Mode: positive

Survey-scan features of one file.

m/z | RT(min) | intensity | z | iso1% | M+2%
618.534 | 4.22 | 5.0e4 | - | - | -
618.392 | 4.22 | 4.9e4 | - | - | -
618.816 | 4.22 | 4.8e4 | - | - | -
619.239 | 4.22 | 4.5e4 | - | - | -
719.108 | 4.22 | 4.4e4 | 3 | 70 | -
619.667 | 4.22 | 4.4e4 | - | - | -
725.791 | 4.22 | 4.4e4 | - | - | -
718.283 | 4.22 | 4.4e4 | 3 | 106 | -
618.249 | 4.22 | 4.2e4 | - | - | -
619.951 | 4.22 | 4.0e4 | - | - | -
615.957 | 4.22 | 3.7e4 | - | - | -
625.814 | 4.22 | 3.7e4 | - | - | -
624.965 | 4.22 | 3.7e4 | - | - | -
619.525 | 4.22 | 3.6e4 | - | - | -
613.234 | 4.22 | 3.6e4 | - | - | -
622.816 | 4.22 | 3.5e4 | - | - | -
726.447 | 4.22 | 3.5e4 | 3 | 81 | -
711.606 | 4.22 | 3.5e4 | 3 | 157 | -
622.950 | 4.22 | 3.4e4 | - | - | -
725.625 | 4.22 | 3.4e4 | 3 | 101 | -
625.673 | 4.22 | 3.3e4 | - | - | -
718.946 | 4.22 | 3.2e4 | 3 | 139 | -
618.678 | 4.22 | 3.2e4 | - | - | -
849.728 | 4.22 | 3.1e4 | - | - | -
849.522 | 4.22 | 3.1e4 | - | - | -
726.280 | 4.22 | 3.0e4 | 3 | 127 | -
850.719 | 4.22 | 2.9e4 | - | - | -
616.807 | 4.22 | 2.7e4 | - | - | -
719.938 | 4.22 | 2.3e4 | - | - | -
858.736 | 4.22 | 2.3e4 | - | - | -
618.114 | 4.22 | 2.2e4 | - | - | -
727.278 | 4.22 | 2.2e4 | - | - | -
628.965 | 4.22 | 2.1e4 | - | - | -
610.520 | 4.22 | 1.9e4 | - | - | -
626.659 | 4.22 | 1.7e4 | - | - | -
868.528 | 4.22 | 1.5e4 | - | - | -
625.244 | 4.23 | 5.6e4 | - | - | -
624.539 | 4.23 | 5.3e4 | - | - | -
630.973 | 4.23 | 5.1e4 | - | - | -
624.678 | 4.23 | 5.0e4 | - | - | -
